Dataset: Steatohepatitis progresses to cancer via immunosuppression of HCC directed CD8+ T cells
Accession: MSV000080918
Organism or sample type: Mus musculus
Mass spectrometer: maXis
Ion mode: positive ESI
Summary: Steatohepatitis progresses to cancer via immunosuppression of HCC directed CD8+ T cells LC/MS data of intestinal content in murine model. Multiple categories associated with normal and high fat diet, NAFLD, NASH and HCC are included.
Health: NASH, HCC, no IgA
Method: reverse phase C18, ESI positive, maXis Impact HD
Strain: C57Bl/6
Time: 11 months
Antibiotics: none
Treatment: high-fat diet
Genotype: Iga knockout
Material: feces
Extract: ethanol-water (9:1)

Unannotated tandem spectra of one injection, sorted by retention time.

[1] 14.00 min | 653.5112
194.120 <1> 233.152 <2> 236.141 <1> 247.159 <1> 248.167 <1> 289.179 <2> 307.272 <2> 346.247 <7> 347.247 <2> 348.257 <1> 519.431 <1> 586.511 <1> 587.545 <1> 588.525 <1> 589.462 <2> 632.622 <1> 633.655 <1> 650.464 <1> 650.641 <1> 651.498 <2> 651.659 <1> 653.511 <100>

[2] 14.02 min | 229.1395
92.977 <8> 119.959 <6> 130.083 <8> 148.083 <6> 153.136 <5> 167.060 <4> 181.975 <16> 186.974 <10> 188.129 <6> 190.093 <7> 204.990 <6> 205.999 <7> 211.126 <8> 229.140 <100>

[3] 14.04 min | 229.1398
111.088 <12> 118.961 <6> 119.971 <8> 148.083 <8> 173.114 <6> 181.975 <7> 229.141 <100>

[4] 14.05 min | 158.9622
90.973 <100> 100.032 <8>

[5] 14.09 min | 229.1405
119.974 <10> 142.085 <7> 148.088 <11> 154.142 <10> 160.969 <9> 181.972 <9> 186.980 <6> 190.101 <4> 212.114 <4> 213.092 <7> 227.118 <6> 229.140 <100>

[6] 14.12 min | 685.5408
96.894 <3> 101.068 <3> 116.996 <5> 165.018 <2> 221.111 <3> 283.154 <2> 285.311 <3> 375.254 <3> 513.150 <3> 515.028 <3> 517.383 <3> 615.534 <4> 616.528 <4> 667.535 <3> 681.542 <5> 681.743 <3> 681.954 <6> 682.467 <3> 682.547 <17> 683.440 <4> 683.522 <15> 685.540 <100>

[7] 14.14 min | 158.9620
90.973 <100> 99.015 <5>

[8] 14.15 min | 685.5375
86.092 <2> 102.074 <2> 321.176 <2> 326.223 <2> 399.213 <2> 448.387 <2> 542.477 <2> 548.427 <2> 577.002 <2> 594.526 <2> 614.533 <4> 615.525 <2> 622.545 <3> 632.490 <2> 653.514 <3> 670.791 <2> 681.964 <2> 682.557 <11> 683.422 <5> 683.499 <14> 683.622 <4> 685.536 <100>

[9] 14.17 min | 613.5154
146.067 <3> 153.131 <3> 217.083 <2> 223.130 <3> 240.271 <2> 264.179 <3> 296.168 <4> 310.228 <4> 326.373 <2> 331.254 <3> 333.276 <3> 339.295 <3> 419.129 <2> 471.385 <3> 505.330 <2> 536.407 <2> 571.512 <2> 574.502 <3> 610.352 <3> 610.502 <11> 611.501 <78> 613.518 <100>

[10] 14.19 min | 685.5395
80.942 <2> 101.067 <7> 102.068 <2> 120.088 <3> 263.160 <5> 307.259 <4> 375.281 <2> 417.386 <3> 419.336 <3> 448.382 <5> 614.526 <5> 626.462 <4> 633.379 <3> 641.160 <3> 671.540 <3> 681.539 <4> 682.498 <6> 682.545 <16> 682.974 <5> 683.457 <5> 683.508 <19> 685.534 <100>

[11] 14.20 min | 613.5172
123.117 <2> 135.086 <3> 135.125 <3> 177.008 <2> 223.131 <7> 233.174 <2> 236.249 <2> 343.267 <2> 380.042 <3> 394.121 <3> 429.371 <2> 471.379 <4> 493.495 <3> 499.415 <2> 549.467 <3> 567.577 <3> 592.550 <3> 610.490 <8> 611.325 <4> 611.503 <52> 611.896 <3> 613.519 <100>

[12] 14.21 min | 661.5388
118.086 <4> 185.147 <2> 223.147 <3> 302.209 <2> 336.730 <4> 421.360 <6> 461.292 <3> 565.451 <4> 590.456 <3> 591.455 <3> 592.484 <5> 621.455 <3> 621.630 <3> 657.474 <3> 657.559 <3> 658.437 <3> 658.486 <5> 658.553 <35> 658.609 <4> 659.419 <3> 659.552 <30> 661.540 <100>

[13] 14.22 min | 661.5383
114.026 <3> 180.985 <3> 221.081 <4> 332.246 <5> 352.241 <3> 356.201 <3> 385.278 <4> 528.577 <4> 591.472 <11> 592.409 <4> 593.491 <3> 607.454 <3> 631.531 <3> 657.533 <4> 658.444 <3> 658.494 <6> 658.547 <38> 659.353 <3> 659.549 <30> 659.604 <5> 659.647 <3> 661.539 <100>

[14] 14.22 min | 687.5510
101.063 <4> 102.124 <4> 263.159 <6> 276.179 <5> 363.355 <3> 518.360 <3> 589.392 <4> 591.501 <4> 595.521 <3> 596.506 <5> 609.030 <5> 617.521 <3> 619.533 <5> 633.447 <5> 633.488 <10> 683.563 <3> 684.466 <4> 684.516 <5> 685.429 <10> 685.537 <75> 686.012 <6> 687.555 <100>

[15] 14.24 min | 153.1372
109.065 <3> 110.065 <3> 126.103 <3> 153.137 <100>

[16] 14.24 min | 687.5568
101.063 <4> 116.035 <4> 155.009 <4> 167.034 <4> 215.151 <4> 263.162 <6> 287.191 <4> 370.223 <5> 456.812 <4> 532.355 <7> 547.446 <4> 619.517 <13> 619.765 <4> 633.490 <4> 669.572 <5> 684.394 <5> 684.499 <8> 684.544 <10> 684.602 <5> 685.412 <6> 685.538 <51> 687.555 <100>

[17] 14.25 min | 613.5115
112.115 <2> 181.084 <3> 200.056 <3> 223.131 <3> 277.183 <3> 306.250 <3> 413.341 <3> 433.410 <2> 471.387 <8> 476.388 <3> 502.433 <3> 567.538 <3> 572.508 <3> 593.553 <3> 599.517 <2> 610.482 <6> 610.520 <6> 610.568 <6> 610.997 <3> 611.439 <5> 611.499 <37> 613.516 <100>

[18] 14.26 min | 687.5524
95.082 <3> 101.066 <6> 106.064 <3> 205.192 <3> 263.142 <3> 339.110 <3> 351.221 <3> 361.242 <3> 370.237 <4> 384.284 <3> 390.909 <4> 447.389 <8> 531.516 <4> 562.520 <5> 619.527 <8> 664.334 <3> 667.809 <3> 684.495 <5> 684.970 <3> 685.436 <4> 685.532 <61> 687.551 <100>

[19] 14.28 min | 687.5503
174.067 <4> 263.166 <3> 269.114 <3> 333.225 <4> 370.242 <3> 383.299 <4> 461.340 <3> 487.408 <4> 518.186 <3> 520.176 <3> 545.414 <4> 563.518 <3> 619.518 <9> 626.468 <3> 666.696 <3> 683.523 <4> 684.472 <5> 684.524 <3> 684.614 <5> 685.429 <8> 685.537 <51> 687.549 <100>

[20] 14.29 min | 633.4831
101.056 <4> 239.199 <5> 264.268 <5> 268.269 <6> 417.373 <5> 425.391 <4> 479.399 <5> 562.525 <6> 565.388 <4> 565.451 <14> 566.470 <11> 592.432 <5> 595.521 <4> 615.546 <5> 617.610 <4> 618.621 <8> 630.522 <14> 631.155 <4> 631.341 <7> 631.438 <9> 631.524 <40> 633.484 <100>

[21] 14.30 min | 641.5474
81.064 <7> 123.111 <7> 139.094 <7> 194.233 <9> 231.053 <8> 253.063 <5> 264.266 <10> 269.078 <6> 279.231 <6> 283.291 <7> 431.327 <7> 501.464 <13> 547.523 <10> 548.506 <10> 549.509 <7> 561.406 <6> 574.542 <7> 607.438 <9> 607.485 <6> 638.538 <6> 639.533 <25> 641.549 <100>

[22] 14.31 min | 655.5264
132.103 <2> 175.101 <1> 275.159 <3> 276.172 <1> 346.250 <2> 352.248 <2> 387.908 <1> 553.426 <1> 570.506 <1> 587.502 <2> 588.529 <2> 591.469 <4> 592.464 <1> 617.553 <2> 653.513 <59> 655.528 <100>

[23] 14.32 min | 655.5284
95.084 <1> 206.160 <1> 207.133 <1> 236.136 <2> 275.164 <1> 344.238 <1> 352.241 <1> 352.419 <1> 499.373 <1> 587.499 <1> 588.547 <1> 589.451 <1> 591.477 <4> 592.485 <3> 605.557 <2> 617.543 <1> 652.436 <2> 652.567 <2> 652.622 <1> 653.513 <42> 653.718 <2> 655.528 <100>

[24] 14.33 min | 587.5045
87.050 <2> 125.092 <2> 137.130 <3> 159.114 <2> 163.147 <2> 211.144 <2> 223.125 <3> 253.256 <2> 263.160 <17> 321.309 <2> 341.284 <2> 442.140 <4> 447.368 <2> 487.410 <3> 525.462 <2> 553.726 <3> 554.512 <2> 571.507 <2> 584.506 <4> 585.486 <11> 585.719 <3> 587.505 <100>

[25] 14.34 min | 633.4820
82.942 <4> 83.058 <3> 151.016 <4> 151.155 <4> 194.198 <3> 227.101 <4> 264.262 <4> 281.159 <4> 324.206 <6> 326.227 <3> 373.022 <4> 565.462 <12> 566.456 <5> 591.416 <3> 592.478 <4> 593.479 <4> 618.565 <5> 618.659 <5> 630.510 <8> 631.434 <7> 631.526 <33> 633.486 <100>

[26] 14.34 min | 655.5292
138.059 <1> 140.066 <1> 275.060 <1> 275.167 <3> 308.269 <1> 330.254 <1> 347.256 <1> 459.323 <1> 587.503 <2> 588.520 <1> 589.476 <3> 591.473 <4> 642.830 <1> 651.943 <1> 652.501 <2> 652.616 <1> 653.514 <51> 653.642 <1> 655.529 <100>

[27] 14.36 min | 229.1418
90.975 <4> 119.975 <5> 142.991 <3> 145.950 <8> 146.956 <3> 149.070 <4> 163.955 <3> 170.075 <5> 181.970 <3> 182.976 <3> 189.124 <6> 203.076 <3> 229.140 <100>

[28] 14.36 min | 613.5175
80.944 <1> 102.069 <1> 106.076 <1> 118.093 <1> 125.065 <1> 177.168 <1> 237.178 <1> 263.161 <7> 308.302 <1> 328.324 <1> 335.405 <1> 371.231 <1> 513.436 <1> 574.862 <1> 577.424 <1> 597.505 <2> 610.490 <3> 610.535 <1> 611.417 <1> 611.511 <10> 611.615 <1> 613.520 <100>

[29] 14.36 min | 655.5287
86.097 <2> 132.098 <3> 234.147 <2> 249.146 <2> 263.169 <2> 275.160 <4> 344.230 <3> 345.241 <4> 346.242 <3> 379.216 <2> 541.412 <2> 587.510 <2> 588.547 <3> 589.455 <3> 591.468 <10> 592.472 <2> 592.508 <2> 594.715 <2> 652.127 <2> 652.514 <3> 653.514 <46> 655.530 <100>

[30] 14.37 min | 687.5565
81.070 <2> 101.069 <5> 102.126 <2> 224.135 <2> 293.026 <2> 298.209 <2> 409.260 <2> 448.383 <2> 487.411 <2> 491.402 <2> 545.412 <3> 566.469 <2> 608.293 <2> 617.483 <3> 633.431 <2> 645.378 <2> 684.605 <2> 684.647 <3> 685.340 <2> 685.545 <13> 685.650 <2> 687.557 <100>
